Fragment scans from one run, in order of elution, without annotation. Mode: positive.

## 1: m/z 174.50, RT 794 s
mass = 77.0400; 84.9619; 91.0584; 95.0507; 105.0357; 105.0704; 107.0858; 121.0302; 130.0665; 135.0467; 135.1107; 139.0408; 140.0454; 149.0247; 158.1571; 162.1125; 165.0774; 170.0965
rel. int. = 17; 8; 8; 48; 7; 7; 7; 59; 7; 15; 7; 100; 10; 22; 8; 10; 9; 12

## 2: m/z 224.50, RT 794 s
mass = 55.0546; 67.0551; 81.0703; 93.0707; 95.0861; 109.1006; 133.1049; 149.0250; 159.0669; 165.0584; 173.0830; 175.1494; 176.1499; 181.0812; 193.1590; 205.1596; 211.1702; 217.1050
rel. int. = 26; 39; 38; 27; 68; 39; 30; 100; 23; 24; 29; 73; 26; 28; 36; 53; 34; 23

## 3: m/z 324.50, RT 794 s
mass = 85.0278; 112.8927; 135.0785; 179.1038; 183.1135; 257.1707; 259.1663; 291.2086; 301.1380; 303.2231; 315.1331; 315.2265; 316.2432; 317.1092; 317.2465; 318.2747; 320.2924; 321.1311
rel. int. = 27; 7; 7; 16; 6; 19; 8; 7; 6; 5; 13; 11; 100; 6; 19; 15; 16; 10

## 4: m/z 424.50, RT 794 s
mass = 112.8956; 185.1142; 207.0311; 221.0842; 281.0564; 309.2248; 310.2503; 325.2141; 327.2352; 328.2369; 339.2071; 341.0230; 353.2520; 367.2595; 389.2748; 393.2637; 414.2067; 414.3114
rel. int. = 18; 15; 19; 36; 18; 19; 16; 17; 100; 16; 28; 16; 29; 15; 15; 18; 16; 28

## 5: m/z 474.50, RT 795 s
mass = 147.0675; 221.0842; 295.1062; 341.0196; 342.0115; 343.0108; 369.1230; 373.1737; 429.0862; 430.0848; 445.1182; 446.1147; 453.2164; 459.1873; 464.2822; 467.1961; 468.2729; 469.2719
rel. int. = 28; 27; 24; 82; 30; 24; 26; 26; 54; 27; 100; 40; 28; 29; 32; 23; 45; 30

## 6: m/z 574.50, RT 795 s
mass = 299.1383; 357.2795; 406.2164; 464.2196; 465.2263; 550.2872; 551.2965; 552.2657; 553.2752; 559.2652; 561.2534; 562.2472; 563.2455; 565.2306; 568.2448; 569.2643; 570.2968; 571.2638
rel. int. = 38; 21; 22; 100; 68; 31; 40; 47; 31; 22; 61; 22; 26; 28; 68; 37; 30; 43

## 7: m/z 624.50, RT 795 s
mass = 221.0852; 281.0526; 345.1493; 355.0694; 356.0736; 397.0828; 401.3100; 603.2790; 605.2951; 609.2631; 610.1871; 611.1841; 612.1894; 613.1855; 615.4413; 617.4597; 618.2633; 619.3156
rel. int. = 18; 16; 24; 73; 24; 27; 19; 26; 28; 22; 100; 51; 47; 34; 21; 18; 17; 16

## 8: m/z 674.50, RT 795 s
mass = 133.0871; 177.1113; 299.1418; 429.1685; 464.2878; 511.2026; 529.2108; 629.2204; 647.2394; 657.2401; 658.2418; 658.4248; 659.2753; 665.2482; 666.2612; 668.3889; 669.2150; 669.3912
rel. int. = 41; 39; 43; 61; 35; 41; 62; 53; 52; 58; 40; 53; 35; 52; 50; 100; 37; 35

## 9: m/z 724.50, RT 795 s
mass = 311.0226; 515.1081; 516.1044; 517.1223; 701.2498; 702.3258; 702.4217; 705.2180; 709.3176; 710.1695; 714.2126; 715.2277; 717.3615; 719.2387; 719.3311; 720.2379; 721.2176; 722.2165
rel. int. = 25; 37; 20; 21; 26; 18; 18; 17; 25; 21; 28; 18; 17; 78; 18; 38; 100; 64

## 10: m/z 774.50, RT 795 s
mass = 86.0950; 120.0790; 130.0637; 159.0906; 750.5477; 754.3909; 755.4063; 758.2217; 758.5696; 759.2242; 759.4214; 762.8967; 763.3121; 763.3999; 764.6960; 765.3852; 766.9660; 772.4319
rel. int. = 53; 100; 46; 100; 46; 57; 44; 73; 70; 53; 49; 44; 58; 72; 44; 46; 45; 60

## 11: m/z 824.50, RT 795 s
mass = 86.0958; 120.0787; 129.1011; 159.0901; 231.1069; 762.9001; 763.3947; 796.4211; 797.4171; 805.4373; 806.4225; 807.8771; 808.3578; 808.4658; 810.2020; 810.3101; 814.4228; 816.6912
rel. int. = 61; 100; 79; 80; 38; 41; 53; 41; 60; 46; 51; 42; 43; 42; 44; 39; 82; 37

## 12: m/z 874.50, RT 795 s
mass = 86.0951; 120.0805; 129.1023; 159.0916; 366.1401; 657.2410; 763.4128; 854.2479; 854.3597; 855.0631; 855.4317; 855.5873; 858.2264; 864.2448; 864.4921; 864.9934; 865.1253; 865.8942
rel. int. = 63; 93; 58; 80; 65; 45; 47; 63; 45; 55; 70; 100; 49; 49; 64; 48; 46; 45

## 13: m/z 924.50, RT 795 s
mass = 120.0803; 204.0885; 366.1378; 657.2333; 906.8801; 907.9730; 908.1288; 908.3712; 909.1921; 909.3060; 909.4554; 910.5048; 910.7246; 912.0034; 912.2174; 913.3604; 913.4844; 922.5235
rel. int. = 47; 48; 67; 64; 49; 54; 89; 50; 59; 61; 94; 72; 100; 68; 50; 66; 79; 45

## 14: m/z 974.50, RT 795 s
mass = 120.0806; 204.0858; 366.1396; 657.2318; 936.5051; 954.6833; 957.2278; 963.2288; 968.4866; 969.0292; 970.1570; 970.5542; 970.6983; 971.0170; 971.9484; 972.1904; 972.7056; 972.9380
rel. int. = 44; 55; 80; 67; 38; 41; 35; 35; 34; 66; 46; 79; 67; 37; 100; 77; 36; 37

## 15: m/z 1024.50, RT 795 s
mass = 204.0872; 366.1389; 657.2321; 1003.7908; 1005.2894; 1005.4797; 1005.8009; 1006.5187; 1006.6291; 1006.7628; 1006.9789; 1008.1690; 1009.0610; 1009.4927; 1009.6871; 1010.9956; 1012.4894; 1021.7556
rel. int. = 42; 54; 47; 29; 52; 40; 27; 35; 34; 47; 28; 100; 30; 28; 36; 29; 32; 28

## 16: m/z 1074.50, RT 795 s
mass = 204.0853; 274.0931; 366.1370; 657.2329; 1037.6143; 1043.9735; 1051.4530; 1051.6793; 1054.3671; 1056.2491; 1058.2721; 1059.2358; 1059.6974; 1059.8530; 1060.9457; 1061.2048; 1061.6356; 1069.3763
rel. int. = 56; 31; 100; 79; 34; 49; 44; 46; 40; 41; 38; 44; 44; 33; 32; 37; 35; 32

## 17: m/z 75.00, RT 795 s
mass = 51.0221; 53.0005; 53.0375; 56.0508; 58.0619; 59.0483; 60.0775; 61.0318; 68.0490; 69.0415; 72.0459
rel. int. = 3; 9; 11; 3; 5; 100; 5; 13; 3; 10; 4

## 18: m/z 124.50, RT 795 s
mass = 56.0493; 58.0637; 59.0482; 59.0699; 65.0376; 67.0535; 69.0669; 72.0795; 77.0365; 93.0573; 95.0477; 108.0773; 114.0929; 118.0852; 120.0686; 121.0285; 122.0280; 122.0962
rel. int. = 13; 83; 59; 14; 37; 14; 13; 21; 46; 26; 49; 20; 14; 100; 18; 65; 16; 19

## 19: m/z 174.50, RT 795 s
mass = 65.0386; 77.0391; 79.0533; 84.9615; 91.0539; 93.0679; 95.0495; 115.0538; 121.0293; 135.0449; 139.0402; 140.0453; 149.0252; 149.1118; 152.1412; 161.0964; 162.1183; 171.1471
rel. int. = 10; 23; 8; 8; 9; 8; 26; 9; 48; 12; 100; 10; 18; 9; 10; 10; 12; 11

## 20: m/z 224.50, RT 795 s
mass = 55.0536; 67.0531; 69.0688; 81.0690; 83.0830; 93.0681; 95.0846; 109.0986; 133.0995; 149.0216; 159.0655; 165.0549; 175.1468; 193.1567; 205.1585; 211.1674; 217.1022; 220.1851
rel. int. = 40; 30; 25; 46; 26; 35; 83; 43; 26; 100; 34; 26; 91; 72; 80; 37; 28; 56

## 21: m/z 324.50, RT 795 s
mass = 85.0288; 98.9856; 112.8968; 135.0790; 144.1019; 179.1053; 180.1089; 199.1529; 257.1704; 311.1330; 315.1317; 316.2470; 317.1169; 317.1830; 317.2541; 318.2754; 319.1425; 320.2993
rel. int. = 38; 11; 12; 9; 7; 22; 8; 8; 10; 10; 10; 100; 14; 11; 21; 14; 9; 14

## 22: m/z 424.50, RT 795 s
mass = 147.0657; 207.0353; 221.0858; 233.1546; 252.1548; 295.1063; 309.2263; 327.2349; 328.2361; 339.1962; 353.2504; 357.2134; 371.2597; 405.2143; 407.1856; 412.2807; 414.2972; 415.1714
rel. int. = 11; 11; 10; 11; 10; 13; 13; 100; 24; 19; 15; 14; 15; 15; 13; 16; 26; 11

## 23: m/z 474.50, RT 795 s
mass = 147.0673; 207.0355; 221.0855; 341.0175; 342.0201; 343.0263; 407.2180; 429.0923; 445.1249; 446.1230; 447.1221; 455.2375; 456.2373; 457.1611; 459.1770; 461.2858; 464.2828; 468.2773
rel. int. = 26; 30; 42; 100; 38; 34; 26; 59; 70; 60; 33; 25; 25; 27; 28; 32; 43; 70

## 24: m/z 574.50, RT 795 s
mass = 112.8943; 299.1379; 359.1255; 464.2186; 465.2244; 501.1070; 529.2064; 551.2782; 552.2867; 559.0726; 559.2717; 561.2458; 564.2666; 565.2305; 567.2522; 568.2551; 569.2940; 571.2580
rel. int. = 33; 37; 30; 100; 95; 40; 30; 62; 38; 32; 43; 55; 39; 48; 43; 49; 32; 32

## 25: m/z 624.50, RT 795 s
mass = 221.0878; 345.1459; 355.0725; 356.0675; 397.0840; 415.3181; 470.3835; 603.2008; 603.2916; 607.2537; 608.4145; 610.1806; 611.1835; 612.1811; 615.4235; 617.2809; 617.4595; 620.4020
rel. int. = 26; 29; 68; 32; 35; 20; 19; 48; 29; 34; 24; 100; 75; 53; 19; 22; 20; 26

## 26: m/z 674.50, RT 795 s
mass = 133.0868; 177.1133; 429.1680; 511.2013; 529.2111; 547.2229; 605.2332; 629.2354; 647.2320; 657.2281; 659.2781; 661.2986; 665.2400; 665.3311; 668.4027; 669.2001; 669.4017; 671.3028
rel. int. = 33; 32; 54; 37; 31; 28; 27; 60; 39; 38; 35; 28; 32; 43; 100; 42; 30; 30

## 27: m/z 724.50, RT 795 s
mass = 311.0155; 515.1102; 517.1128; 674.8083; 690.3337; 696.2816; 701.3074; 703.2031; 704.2098; 705.2444; 707.3909; 714.2140; 715.2004; 717.2394; 719.2390; 720.2393; 721.2057; 722.2111
rel. int. = 21; 31; 16; 12; 13; 12; 13; 19; 20; 18; 16; 24; 18; 22; 59; 24; 100; 32

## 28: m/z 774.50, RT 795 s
mass = 86.0954; 120.0778; 129.1016; 159.0871; 684.3566; 719.3708; 746.8374; 753.3295; 755.4047; 758.2139; 758.5705; 759.2281; 759.5615; 760.2135; 762.9034; 763.3853; 763.9086; 769.4562
rel. int. = 58; 73; 48; 100; 56; 46; 47; 84; 54; 66; 63; 53; 52; 46; 69; 81; 53; 48

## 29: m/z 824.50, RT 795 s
mass = 86.0969; 120.0818; 129.1020; 159.0913; 762.8975; 763.4033; 783.4177; 804.3340; 804.4542; 805.4352; 806.7682; 807.4040; 807.9299; 808.4554; 809.9556; 816.4290; 819.9189; 822.1850
rel. int. = 73; 95; 68; 100; 71; 60; 47; 71; 54; 50; 70; 48; 48; 50; 42; 50; 60; 56

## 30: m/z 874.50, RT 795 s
mass = 86.0957; 120.0798; 129.1012; 130.0580; 159.0929; 366.1462; 763.4087; 853.2723; 853.8084; 854.2063; 854.3296; 855.0278; 855.8659; 856.9230; 858.6821; 861.2994; 869.4583; 870.4020
rel. int. = 66; 78; 71; 51; 84; 44; 56; 60; 54; 53; 51; 56; 59; 100; 56; 53; 52; 63

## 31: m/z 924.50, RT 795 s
mass = 120.0800; 138.0557; 204.0870; 366.1391; 657.2325; 863.9955; 879.9440; 903.2061; 907.6631; 908.0987; 909.3837; 910.1336; 910.9129; 911.4998; 912.0099; 913.3903; 914.9371; 916.4391
rel. int. = 53; 39; 56; 67; 47; 44; 39; 40; 37; 45; 65; 39; 56; 39; 100; 68; 43; 47

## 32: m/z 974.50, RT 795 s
mass = 120.0810; 138.0547; 204.0853; 366.1356; 657.2296; 955.4458; 958.5551; 967.7906; 969.0004; 969.3741; 969.5388; 970.3182; 970.5245; 970.7133; 970.8561; 971.0386; 971.4635; 972.0546
rel. int. = 34; 28; 40; 76; 87; 27; 27; 30; 28; 27; 32; 32; 45; 51; 29; 33; 36; 100

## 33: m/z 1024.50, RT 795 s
mass = 204.0840; 366.1385; 657.2317; 1003.7200; 1005.1110; 1005.3146; 1005.4631; 1006.6411; 1006.7880; 1006.9335; 1007.5660; 1008.1436; 1009.1564; 1009.8511; 1012.5232; 1013.4319; 1020.5589; 1022.6004
rel. int. = 55; 94; 100; 46; 81; 90; 69; 95; 76; 90; 58; 50; 50; 47; 54; 50; 54; 52

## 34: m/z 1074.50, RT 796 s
mass = 204.0885; 366.1412; 657.2408; 1051.0770; 1051.4106; 1052.5569; 1054.5277; 1054.6853; 1058.3055; 1059.1498; 1059.4868; 1060.8528; 1062.2975; 1063.3130; 1066.1129; 1066.8627; 1068.3302; 1072.4574
rel. int. = 57; 98; 100; 62; 41; 43; 42; 43; 44; 43; 46; 43; 48; 47; 41; 41; 39; 47

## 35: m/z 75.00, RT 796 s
mass = 51.0250; 53.0030; 55.0548; 57.0366; 58.0316; 59.0500; 60.0465; 60.0821; 61.0328; 63.9999; 69.0449; 70.0670; 71.0556; 72.0819
rel. int. = 3; 12; 4; 5; 6; 100; 9; 7; 22; 3; 8; 4; 3; 2

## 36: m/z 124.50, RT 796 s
mass = 56.0520; 58.0656; 59.0500; 59.0731; 65.0386; 70.0656; 72.0817; 77.0406; 81.0696; 91.0540; 95.0506; 103.0556; 108.0821; 118.0871; 119.0884; 121.0310; 122.0329; 122.0986
rel. int. = 7; 51; 40; 14; 31; 7; 11; 31; 10; 13; 28; 8; 17; 100; 18; 77; 7; 16

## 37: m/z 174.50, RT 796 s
mass = 51.0235; 65.0374; 67.0541; 77.0372; 84.9580; 91.0521; 93.0645; 95.0483; 105.0700; 107.0859; 117.0673; 121.0280; 133.0647; 135.0443; 139.0393; 140.0457; 149.0231; 171.1007
rel. int. = 10; 25; 12; 41; 21; 11; 18; 41; 11; 10; 12; 50; 10; 17; 100; 12; 28; 11

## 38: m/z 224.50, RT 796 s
mass = 55.0529; 67.0527; 81.0683; 93.0692; 95.0844; 109.0990; 119.0834; 129.0652; 133.0972; 135.1128; 149.0216; 175.1470; 177.0564; 181.0862; 193.1578; 205.1576; 211.1679; 220.1815
rel. int. = 22; 26; 38; 22; 75; 31; 24; 26; 34; 30; 100; 84; 22; 31; 50; 74; 37; 32

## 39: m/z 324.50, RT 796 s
mass = 85.0289; 112.8959; 133.0987; 179.1061; 257.1760; 291.2158; 292.2216; 295.2302; 301.1389; 303.2352; 309.2069; 311.1295; 315.1389; 316.2506; 317.2556; 318.2787; 320.2940; 321.1383
rel. int. = 23; 8; 8; 13; 15; 7; 7; 11; 7; 8; 10; 7; 18; 100; 22; 23; 15; 7

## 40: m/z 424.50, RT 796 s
mass = 293.1892; 295.0986; 309.2256; 327.2312; 328.2375; 339.1960; 353.2418; 389.2707; 390.2754; 407.2073; 409.1735; 412.1962; 412.2971; 414.3073; 415.1754; 415.2487; 415.3152; 416.2511
rel. int. = 11; 16; 13; 100; 31; 14; 13; 14; 12; 12; 14; 17; 12; 21; 13; 15; 13; 17

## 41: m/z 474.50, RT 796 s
mass = 147.0631; 207.0338; 221.0845; 281.0528; 295.1035; 341.0140; 342.0161; 369.1183; 429.0880; 429.2810; 430.0944; 445.1183; 446.1242; 447.1148; 453.2125; 457.1711; 464.2910; 468.2704
rel. int. = 41; 34; 47; 25; 26; 100; 51; 37; 56; 29; 28; 94; 28; 32; 29; 37; 35; 60

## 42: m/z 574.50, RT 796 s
mass = 299.1421; 464.2188; 465.2238; 466.2367; 501.1091; 529.2128; 550.2853; 551.3027; 555.2745; 557.3053; 559.2589; 561.2498; 562.2507; 565.2378; 567.2615; 568.2504; 569.2922; 571.2915
rel. int. = 40; 100; 67; 52; 54; 64; 42; 54; 40; 43; 41; 96; 39; 69; 57; 58; 61; 42

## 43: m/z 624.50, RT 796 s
mass = 221.0869; 355.0668; 356.0708; 397.0779; 415.3204; 501.1134; 603.1899; 603.2838; 605.2678; 607.2949; 610.1790; 611.1871; 611.2703; 612.1767; 613.2228; 614.1823; 617.2898; 620.3924
rel. int. = 21; 68; 28; 49; 21; 21; 46; 35; 21; 31; 100; 66; 21; 50; 27; 20; 33; 24

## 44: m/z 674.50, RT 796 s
mass = 133.0860; 177.1112; 299.1428; 429.1639; 464.2804; 529.2067; 629.2203; 651.3013; 652.3192; 657.2413; 657.3474; 658.2470; 659.2450; 665.2462; 665.3370; 667.3419; 668.4063; 669.4185
rel. int. = 24; 23; 26; 47; 26; 22; 38; 23; 23; 100; 23; 33; 22; 36; 30; 27; 78; 29

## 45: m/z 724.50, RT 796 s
mass = 501.1058; 515.1010; 577.0510; 700.3637; 701.2094; 703.1995; 705.2631; 706.3824; 708.4272; 708.9573; 714.2241; 715.2158; 719.2373; 719.3732; 720.2285; 721.2135; 721.3527; 722.2196
rel. int. = 13; 24; 14; 16; 21; 15; 13; 14; 16; 13; 35; 20; 48; 15; 24; 100; 14; 31

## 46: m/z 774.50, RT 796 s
mass = 120.0808; 129.1030; 159.0926; 217.0878; 739.4022; 753.3629; 755.4066; 757.8099; 758.5679; 759.2310; 759.4471; 761.1994; 762.9040; 763.3984; 764.4323; 766.4324; 767.3441; 768.8872
rel. int. = 100; 77; 78; 59; 59; 57; 80; 60; 64; 53; 64; 90; 54; 99; 72; 89; 58; 71

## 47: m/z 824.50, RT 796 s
mass = 70.0651; 86.0966; 120.0825; 129.1022; 159.0929; 731.3954; 763.4073; 798.7307; 801.4216; 804.4850; 809.8842; 810.1383; 811.4057; 812.1783; 814.4401; 817.9160; 818.4299; 819.4308
rel. int. = 50; 66; 83; 73; 95; 44; 58; 43; 75; 44; 57; 64; 100; 46; 42; 43; 43; 61

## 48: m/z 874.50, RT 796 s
mass = 86.0983; 120.0806; 129.1028; 159.0903; 832.4808; 854.4097; 855.4474; 856.3242; 856.4443; 856.7741; 857.5419; 858.1365; 858.7856; 859.3258; 860.7371; 864.2522; 864.5201; 868.9550
rel. int. = 58; 97; 73; 77; 52; 100; 66; 65; 52; 50; 54; 86; 51; 64; 53; 46; 46; 53

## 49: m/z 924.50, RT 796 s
mass = 120.0823; 366.1408; 657.2407; 874.7581; 904.9947; 908.0957; 909.3463; 909.4434; 909.5840; 910.6069; 910.7566; 911.0399; 911.8739; 912.2679; 915.1790; 920.4988; 921.5002; 922.1037
rel. int. = 71; 98; 73; 66; 64; 57; 55; 89; 61; 100; 71; 66; 49; 69; 47; 72; 70; 57

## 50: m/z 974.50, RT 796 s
mass = 138.0559; 204.0858; 366.1404; 657.2375; 873.4885; 951.5574; 959.0345; 963.2614; 963.5244; 965.2490; 969.4556; 969.9500; 970.5396; 970.9100; 971.7805; 972.0094; 972.1745; 972.9839
rel. int. = 46; 61; 98; 100; 41; 47; 43; 60; 55; 52; 42; 50; 77; 48; 45; 87; 41; 47

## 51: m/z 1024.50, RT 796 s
mass = 204.0848; 366.1399; 657.2330; 1003.9669; 1004.3387; 1005.1545; 1005.3510; 1006.1019; 1006.8103; 1007.5599; 1008.5284; 1009.5633; 1009.7907; 1010.4166; 1010.8589; 1013.9912; 1016.5449; 1020.3519
rel. int. = 50; 90; 100; 37; 36; 40; 75; 36; 46; 40; 50; 35; 40; 50; 42; 46; 36; 56

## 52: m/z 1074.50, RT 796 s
mass = 204.0878; 274.0965; 366.1422; 657.2347; 1055.3861; 1056.9207; 1057.0962; 1058.1674; 1058.8000; 1059.6760; 1060.6592; 1061.2506; 1061.4097; 1062.4474; 1062.6550; 1066.9591; 1070.6880; 1071.3004
rel. int. = 56; 33; 100; 67; 64; 29; 44; 30; 32; 31; 34; 31; 39; 37; 45; 31; 30; 30

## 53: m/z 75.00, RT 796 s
mass = 51.0242; 53.0040; 55.0558; 59.0489; 60.0538; 61.0359; 63.9979; 65.0392; 69.0461; 70.0629; 72.0830
rel. int. = 4; 11; 4; 100; 17; 15; 4; 4; 15; 2; 7

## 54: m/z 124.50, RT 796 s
mass = 58.0646; 59.0485; 59.0700; 65.0379; 72.0799; 73.0648; 77.0386; 78.0416; 91.0543; 93.0383; 95.0485; 108.0778; 109.0131; 114.0901; 118.0870; 119.0865; 121.0278; 122.0393
rel. int. = 42; 48; 22; 41; 11; 13; 34; 11; 15; 12; 24; 15; 21; 29; 100; 20; 71; 15

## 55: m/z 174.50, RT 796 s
mass = 73.0645; 77.0379; 95.0490; 105.0684; 119.0811; 121.0269; 133.0658; 135.0444; 135.1039; 139.0397; 149.0231; 158.0940; 159.0869; 162.1029; 163.0395; 163.1303; 170.1002; 172.1100
rel. int. = 8; 13; 31; 8; 7; 49; 11; 12; 7; 100; 24; 6; 8; 8; 7; 10; 10; 7

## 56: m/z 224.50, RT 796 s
mass = 55.0552; 67.0548; 79.0549; 81.0709; 93.0702; 95.0867; 109.1020; 133.1001; 149.0228; 151.1479; 159.0643; 165.0541; 175.1483; 181.0875; 193.1575; 205.1591; 211.1693; 220.1808
rel. int. = 30; 27; 21; 35; 25; 66; 50; 41; 100; 24; 33; 20; 66; 27; 59; 43; 41; 26

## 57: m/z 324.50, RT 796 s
mass = 85.0298; 179.1061; 185.1212; 245.1490; 257.1779; 259.1669; 272.2390; 291.2144; 295.2208; 305.1758; 309.2007; 314.1517; 315.1407; 316.2498; 317.2529; 318.2756; 320.2969; 321.1335
rel. int. = 23; 22; 9; 8; 20; 9; 10; 10; 13; 8; 9; 14; 19; 100; 13; 23; 17; 8

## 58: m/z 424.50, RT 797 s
mass = 207.0343; 221.0807; 281.0562; 295.1002; 309.2234; 327.2294; 328.2350; 339.1992; 353.2415; 357.2076; 371.2505; 405.2064; 407.1569; 408.2733; 412.2678; 414.2993; 417.2011; 421.2376
rel. int. = 6; 7; 7; 10; 13; 100; 25; 6; 7; 10; 7; 8; 7; 10; 6; 7; 8; 7

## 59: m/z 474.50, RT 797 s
mass = 147.0655; 207.0326; 221.0819; 295.1056; 341.0169; 342.0150; 369.1236; 413.3014; 429.0924; 445.1239; 446.1210; 453.2234; 459.1741; 461.1827; 462.1370; 464.2799; 468.2716; 471.2149
rel. int. = 24; 23; 43; 29; 100; 27; 45; 23; 77; 86; 30; 26; 22; 26; 38; 24; 68; 29

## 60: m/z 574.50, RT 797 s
mass = 299.1426; 359.1273; 464.2233; 465.2255; 501.1186; 529.2084; 551.2893; 552.3139; 555.3268; 557.2653; 560.2766; 561.2453; 565.2232; 565.3217; 566.2304; 568.2562; 569.2742; 570.2817
rel. int. = 39; 42; 100; 76; 63; 50; 77; 48; 54; 39; 40; 48; 85; 37; 40; 42; 70; 53

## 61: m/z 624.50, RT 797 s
mass = 281.0513; 345.1428; 355.0700; 356.0714; 397.0814; 398.0842; 601.2900; 603.1814; 604.1786; 605.2955; 607.2623; 608.2838; 610.1818; 611.1831; 612.1804; 613.1827; 613.3165; 615.4319
rel. int. = 20; 27; 54; 20; 83; 19; 20; 36; 20; 34; 43; 18; 100; 62; 50; 23; 21; 21

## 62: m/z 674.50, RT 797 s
mass = 366.1398; 429.0878; 429.1668; 464.2875; 465.2828; 647.2362; 651.3271; 657.2377; 659.2789; 660.2829; 661.2951; 663.3076; 665.2382; 665.3323; 667.3408; 668.3998; 669.1951; 669.4006
rel. int. = 29; 28; 27; 31; 27; 31; 41; 74; 28; 28; 54; 39; 34; 36; 34; 100; 30; 40

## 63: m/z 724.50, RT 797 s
mass = 159.0907; 311.0126; 499.1240; 501.1189; 515.1047; 701.3812; 703.2098; 705.2288; 705.3549; 709.2782; 710.1588; 714.2012; 715.2110; 715.3233; 719.2388; 720.2292; 721.2073; 722.2159
rel. int. = 22; 22; 21; 24; 45; 29; 24; 30; 22; 22; 22; 46; 33; 27; 65; 28; 100; 30

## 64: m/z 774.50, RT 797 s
mass = 70.0664; 86.0981; 120.0818; 129.1035; 501.1077; 684.3792; 753.1670; 754.3652; 758.2212; 758.5727; 759.2148; 762.8920; 763.3194; 763.4131; 764.2708; 764.8845; 765.4426; 765.5164
rel. int. = 48; 55; 70; 57; 57; 47; 58; 60; 52; 72; 100; 73; 52; 60; 47; 50; 67; 52

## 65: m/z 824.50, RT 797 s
mass = 86.0966; 120.0812; 129.1021; 159.0912; 217.0835; 763.4110; 786.0723; 803.3151; 804.4468; 805.2708; 805.4300; 808.4497; 808.9254; 811.3925; 812.4016; 814.3758; 815.4392; 816.4622
rel. int. = 70; 100; 77; 99; 53; 44; 47; 54; 63; 47; 57; 64; 51; 56; 52; 61; 62; 57

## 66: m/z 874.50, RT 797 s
mass = 120.0804; 129.1022; 159.0936; 327.2324; 442.2249; 463.1573; 851.7694; 852.7348; 853.0216; 853.9442; 854.3768; 854.7994; 855.1159; 855.5520; 855.6464; 856.8107; 858.1021; 860.4817
rel. int. = 78; 62; 59; 100; 76; 50; 52; 52; 57; 46; 78; 49; 60; 49; 49; 63; 77; 69

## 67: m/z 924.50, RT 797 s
mass = 120.0800; 138.0553; 204.0877; 274.0931; 366.1394; 501.1119; 657.2388; 906.7252; 907.4257; 907.7983; 908.1409; 908.3430; 909.3251; 909.4688; 910.5751; 910.7362; 912.0406; 913.2464
rel. int. = 51; 44; 52; 41; 72; 40; 52; 43; 46; 46; 57; 40; 100; 85; 64; 46; 40; 54

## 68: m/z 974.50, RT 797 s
mass = 120.0803; 204.0885; 366.1427; 657.2396; 963.2688; 964.2640; 966.5902; 969.4329; 970.3795; 970.4915; 970.6187; 970.8836; 971.5414; 971.7856; 972.0662; 972.2979; 972.6567; 972.8506
rel. int. = 41; 66; 100; 84; 94; 40; 45; 47; 49; 43; 83; 46; 47; 41; 65; 47; 48; 41

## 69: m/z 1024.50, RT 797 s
mass = 204.0887; 366.1405; 657.2387; 1004.1486; 1004.5080; 1005.3036; 1005.5043; 1006.1376; 1006.7004; 1007.0194; 1007.5350; 1007.9099; 1008.1282; 1008.3004; 1009.7899; 1015.4387; 1017.4186; 1022.2333
rel. int. = 33; 46; 52; 24; 30; 65; 29; 25; 100; 32; 28; 27; 32; 33; 28; 24; 29; 26

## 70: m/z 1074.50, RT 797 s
mass = 204.0882; 366.1432; 657.2451; 658.2474; 1054.1810; 1054.6686; 1056.5352; 1057.6117; 1058.3643; 1058.9038; 1059.5942; 1059.8960; 1060.6520; 1060.9166; 1061.0548; 1061.5526; 1062.1610; 1062.8580
rel. int. = 57; 100; 97; 40; 41; 36; 43; 41; 40; 53; 65; 48; 40; 43; 46; 42; 36; 38

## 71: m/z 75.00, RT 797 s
mass = 51.0255; 53.0027; 53.0400; 56.0502; 58.8675; 59.0499; 60.0535; 60.0815; 61.0368; 65.0388; 69.0455; 70.0632; 72.0811
rel. int. = 3; 10; 2; 3; 7; 100; 11; 5; 15; 5; 7; 4; 6

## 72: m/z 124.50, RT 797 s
mass = 58.0649; 59.0479; 59.0709; 65.0386; 72.0798; 77.0392; 79.0548; 84.9553; 93.0536; 95.0453; 103.0581; 105.0337; 109.0087; 114.0866; 115.0484; 118.0841; 119.0890; 121.0289
rel. int. = 64; 46; 24; 48; 24; 31; 12; 17; 12; 37; 12; 11; 13; 23; 16; 100; 12; 69

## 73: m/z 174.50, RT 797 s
mass = 77.0374; 84.9574; 93.0685; 95.0481; 121.0277; 122.0311; 133.0659; 135.0464; 135.0891; 139.0388; 140.0408; 149.0219; 152.1420; 162.1152; 164.1390; 170.0969; 171.0887; 172.0910
rel. int. = 15; 8; 9; 29; 41; 8; 8; 8; 12; 100; 11; 32; 8; 7; 8; 11; 8; 7

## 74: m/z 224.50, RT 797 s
mass = 55.0546; 67.0537; 69.0694; 81.0695; 83.0849; 95.0843; 109.1012; 119.0865; 133.0997; 149.0240; 159.0684; 175.1477; 177.0549; 193.1600; 205.1603; 211.1702; 217.1081; 220.1820
rel. int. = 46; 41; 24; 36; 26; 87; 59; 31; 36; 79; 30; 100; 27; 71; 55; 61; 26; 24

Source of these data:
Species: Homo sapiens
Instrument: TripleTOF 5600+
Sample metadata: clinical group: NASH without carcinoma; material: serum; method: SWATH positive mode
Data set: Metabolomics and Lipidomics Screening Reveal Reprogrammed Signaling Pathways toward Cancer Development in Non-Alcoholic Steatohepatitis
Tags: NASH, HCC, Cancer, Metabolomics
MassIVE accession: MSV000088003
